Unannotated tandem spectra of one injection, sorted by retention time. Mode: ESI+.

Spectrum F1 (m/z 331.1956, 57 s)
MAJOR (>30%) at m/z 149.0582.
MODERATE (5-30%) at m/z 86.0977	105.0338	127.0861	150.0630	185.0116	186.1220.
MINOR (<5%) at m/z 70.0666	72.0838	84.0467	84.0818	106.0364	110.0710	120.0805	129.1024	132.1030	141.1017	154.0985	155.0805	159.0304	160.0789	167.0015	185.1649	203.0187	204.0703	221.0282.

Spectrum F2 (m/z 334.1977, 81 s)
MAJOR (>30%) at m/z 105.0339	149.0594.
MODERATE (5-30%) at m/z 86.0982	102.0536	106.0368	130.0852	150.0621.
MINOR (<5%) at m/z 74.0636	120.0782	131.0876	132.1060	136.0768	151.0682	173.0920	175.1089	219.0990.

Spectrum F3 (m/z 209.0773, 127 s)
MAJOR (>30%) at m/z 162.0542.
MODERATE (5-30%) at m/z 92.0503	116.0495	134.0598	144.0438	148.0401	163.0583.
MINOR (<5%) at m/z 105.0348	107.0498	138.1270	145.0443.

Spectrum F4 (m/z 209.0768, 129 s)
MAJOR (>30%) at m/z 162.0539.
MODERATE (5-30%) at m/z 105.0344	107.0493	116.0507	134.0596	144.0443	145.0465	148.0387	163.0589.

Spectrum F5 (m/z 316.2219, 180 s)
MAJOR (>30%) at m/z 86.0980	149.0583	157.1333.
MODERATE (5-30%) at m/z 87.1012	105.0343	120.0822	129.1032	130.0660	150.0624	188.0692.
MINOR (<5%) at m/z 69.0724	84.0822	103.0546	107.0490	110.0694	116.0692	127.0882	130.0844	132.1017	136.0748	145.0941	152.0714	158.1348	159.0954	164.0727	166.0877	170.0588	170.1526	185.1260	197.1006	205.0957	205.1272	231.1103	239.1396	245.1862	250.1228.

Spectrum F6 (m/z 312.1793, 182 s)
MAJOR (>30%) at m/z 86.0977	110.0713	149.0593.
MODERATE (5-30%) at m/z 70.0677	84.0846	93.0459	95.0625	105.0342	111.0724	120.0770	123.0435	129.1007	130.0637	136.0773	137.0620	143.1174	150.0662	156.0765	166.0616	166.0847	178.1304	198.1205	223.1577	224.1600	251.1493	262.1684	280.1778	290.1579	291.1606	308.1687.
MINOR (<5%) at m/z 116.0758	171.1110	178.0981	185.1064	208.1043	261.1402.

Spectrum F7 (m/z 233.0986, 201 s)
MAJOR (>30%) at m/z 136.0483	154.0607	225.0795.
MODERATE (5-30%) at m/z 95.0613	113.0428	120.0525	122.0461	123.1167	127.0416	127.0563	134.0692	141.0552	144.0446	145.0478	149.0528	164.0807	184.0838	208.0858	210.0717	211.0631	212.0797	224.0761	226.0889.

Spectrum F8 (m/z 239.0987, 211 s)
MAJOR (>30%) at m/z 85.0778	179.0384	212.0800	225.0772.
MODERATE (5-30%) at m/z 86.0819	105.0460	119.0590	120.0535	134.0710	136.0500	145.0396	148.0490	154.0622	162.0637	164.0813	178.0306	180.0421	180.0756	184.0867	185.0900	196.0853	197.0837	198.0644	198.0996	210.0916	211.0931	213.0768	215.0889	224.0793	225.1103	226.0923	236.0791	237.0773.

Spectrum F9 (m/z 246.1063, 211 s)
MAJOR (>30%) at m/z 120.0522	134.0695	136.0507	154.0593	184.0866	210.0879	212.0781	213.0852	223.0876	224.0806	225.0774	225.1145	236.0837	238.0858	239.0951	240.0743	241.0735.
MODERATE (5-30%) at m/z 58.0689	100.1000	135.0564	145.0390	147.0563	164.0824	179.0628	199.0652	211.0601	222.0725	226.0926	227.0929	237.0906.

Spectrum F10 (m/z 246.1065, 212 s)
MAJOR (>30%) at m/z 85.0784	136.0505	154.0608	216.0766	225.0745	238.0844	239.0921.
MODERATE (5-30%) at m/z 109.0628	119.0621	120.0506	134.0700	171.0428	184.0872	197.0631	198.0846	212.0777	213.0744	223.0937	224.0741	226.0990	228.0993	236.0809	240.0608.

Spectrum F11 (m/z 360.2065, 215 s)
MAJOR (>30%) at m/z 86.0979	199.1805.
MODERATE (5-30%) at m/z 72.0860	87.1018	89.0608	97.0674	105.0353	108.0906	110.0734	120.0815	126.0903	130.0629	130.0865	133.0853	137.0439	138.0665	144.0783	159.0921	159.1085	162.0900	163.0811	166.0871	170.0612	177.0539	180.1034	187.1447	206.1168	218.0951	235.1426	238.0871	245.1859	249.1486	251.0809	267.1375	341.1848	342.1306.

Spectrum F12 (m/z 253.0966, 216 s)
MAJOR (>30%) at m/z 100.1000	124.0713	136.0473	154.0607	192.0996	209.0692	223.0863	225.0766	236.0899.
MODERATE (5-30%) at m/z 193.0932	206.1234.

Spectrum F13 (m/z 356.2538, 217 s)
MAJOR (>30%) at m/z 86.0980	98.0973	183.1845.
MODERATE (5-30%) at m/z 69.0713	99.1011	100.1129	120.0794	130.0853	155.1167	184.1868	211.1810	239.1742	243.1717.
MINOR (<5%) at m/z 70.0704	84.0836	107.0865	127.1218	128.1248	180.1000	183.1171	196.0909	199.1816	212.1827	245.1833.

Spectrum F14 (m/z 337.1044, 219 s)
MAJOR (>30%) at m/z 136.0751	164.0698.
MODERATE (5-30%) at m/z 120.0805	122.0596	124.0746	150.0921	152.0661	165.0761	180.1036	182.0801	289.1537	335.2031.
MINOR (<5%) at m/z 110.0590	125.0818	129.1021	140.1176	144.0794	150.0544	156.0998	174.0883	179.0683	180.0610	192.0988	194.0287	229.1337	235.0744	235.1375	272.1266.

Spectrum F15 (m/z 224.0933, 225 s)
MAJOR (>30%) at m/z 85.0772	152.0831	162.0302	199.0564	212.0655	213.0739	214.0844.
MODERATE (5-30%) at m/z 81.0333	92.0568	105.0356	122.0355	134.0332	140.0454	155.0605	157.0588	166.0121	169.0766	170.0639	172.0485	180.0690	185.0658	197.0584	203.0929	211.0688.

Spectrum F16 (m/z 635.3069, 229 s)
MAJOR (>30%) at m/z 343.1641.
MODERATE (5-30%) at m/z 344.1670	635.3065.
MINOR (<5%) at m/z 345.1699	466.2322	467.2410	510.2226	511.2303.

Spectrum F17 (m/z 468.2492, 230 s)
MAJOR (>30%) at m/z 344.1716.
MODERATE (5-30%) at m/z 285.1588	343.1645	345.1741	347.1696	468.2477.
MINOR (<5%) at m/z 156.0773	180.0983	271.1440	281.0998	284.1530	286.1629	309.1315	448.1315	466.2903.

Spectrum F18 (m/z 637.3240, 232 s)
MAJOR (>30%) at m/z 343.1643	344.1713	637.3231.
MODERATE (5-30%) at m/z 345.1752	469.2563	470.2598	512.2380.
MINOR (<5%) at m/z 346.1768	513.2424.

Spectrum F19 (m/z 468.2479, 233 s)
MAJOR (>30%) at m/z 344.1713.
MODERATE (5-30%) at m/z 110.0710	156.0755	271.1401	285.1589	343.1638	345.1743	468.2486.
MINOR (<5%) at m/z 120.0811	166.0870	180.1004	346.1788	466.2863.

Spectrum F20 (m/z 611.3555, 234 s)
MAJOR (>30%) at m/z 466.2321	467.2383	468.2455	591.3175.
MODERATE (5-30%) at m/z 89.0607	133.0853	177.1108	180.1000	303.1676	343.1639	344.1686	345.1786	359.1582	360.1648	394.2104	469.2487	510.2883	592.3244	609.3281.
MINOR (<5%) at m/z 87.0456	120.0799	155.0683	243.1223	301.1504	311.0795	333.0628	435.1823	438.2002	470.2639	486.2547	511.2912	528.2968	529.3037	593.3282	608.3210	608.8188.

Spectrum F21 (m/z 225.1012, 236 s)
MAJOR (>30%) at m/z 136.0497	154.0605	166.0969	172.0502	213.0765.
MODERATE (5-30%) at m/z 96.0693	137.0542	142.0623	145.0400	155.0637	158.0713	186.0664	200.0794	211.0605	212.0691	214.0805.

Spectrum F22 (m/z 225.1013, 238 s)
MAJOR (>30%) at m/z 136.0503	154.0606	166.0974	172.0502	213.0765.
MODERATE (5-30%) at m/z 120.0448	122.0346	137.0551	142.0627	145.0382	155.0622	158.0692	167.0975	185.0812	186.0659	211.0601	211.0854	212.0674	214.0809.

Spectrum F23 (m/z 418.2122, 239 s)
MAJOR (>30%) at m/z 294.1346.
MODERATE (5-30%) at m/z 180.1017	295.1390	297.1360	418.2137.
MINOR (<5%) at m/z 83.0886	116.0710	120.0813	123.0424	206.1145	234.1492	235.1201	249.1369	255.1361	269.1033	273.1178	296.1387	379.1041	416.3131.

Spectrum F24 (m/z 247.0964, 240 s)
MAJOR (>30%) at m/z 136.0485	154.0623	166.0968	213.0737	225.0778	226.0848	227.0934	239.0909	241.0736.
MODERATE (5-30%) at m/z 88.0410	97.0725	119.0363	121.0772	134.0255	137.0511	172.0517	186.0680	214.0786	217.1020	224.0954	228.0962	241.1028.

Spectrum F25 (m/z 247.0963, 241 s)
MAJOR (>30%) at m/z 154.0576	166.0947	172.0502	213.0729	224.0926	225.0750	241.0712	241.1057.

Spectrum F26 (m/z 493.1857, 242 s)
MAJOR (>30%) at m/z 311.1489	393.1219	474.3581	475.3610.
MODERATE (5-30%) at m/z 86.0978	120.0817	128.0692	180.0992	184.0730	283.1180	312.1543	313.1602	344.1419	377.1288	394.1259	436.1643	437.1693	447.1820	448.1869	462.1801	475.1744	475.2150	476.3637.
MINOR (<5%) at m/z 89.0615	116.0720	133.0862	185.1649	284.1205	309.1326	365.0954	375.1102	378.1272	435.1792	463.1840	473.1601	473.1941.

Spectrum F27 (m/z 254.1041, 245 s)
MAJOR (>30%) at m/z 136.0480	137.0517	154.0597	166.0966	217.0868	226.0837	227.0920	231.0997	241.0712.
MODERATE (5-30%) at m/z 70.0675	85.0783	106.0280	122.0720	128.0467	135.0821	150.0561	158.0741	167.0883	172.0506	199.0761	200.0439	213.0769	228.0982	239.0642.

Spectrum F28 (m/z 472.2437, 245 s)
MAJOR (>30%) at m/z 180.1010.
MODERATE (5-30%) at m/z 168.0646	181.1040	303.1690	347.1596.
MINOR (<5%) at m/z 124.0753	168.1010	304.1744	345.1445	348.1625.

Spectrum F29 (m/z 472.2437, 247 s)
MAJOR (>30%) at m/z 180.1008.
MODERATE (5-30%) at m/z 168.0647	181.1042	303.1692	347.1593.
MINOR (<5%) at m/z 124.0760	304.1723	348.1620.

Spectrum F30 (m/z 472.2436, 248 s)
MAJOR (>30%) at m/z 180.1008.
MODERATE (5-30%) at m/z 168.0646	181.1041	303.1693	347.1590.
MINOR (<5%) at m/z 124.0754	168.1005	304.1706	345.1444	348.1636.

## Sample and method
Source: Homo sapiens
MS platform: maXis
Preparation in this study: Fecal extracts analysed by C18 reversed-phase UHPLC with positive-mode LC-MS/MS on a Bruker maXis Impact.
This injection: method: C18 RP-UHPLC, positive mode, Bruker maXis Impact; time: post supplementation; material: feces; treatment: ketone supplementation with ketogenic diet
Dataset: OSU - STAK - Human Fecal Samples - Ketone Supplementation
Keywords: fecal, ketone, human
Repository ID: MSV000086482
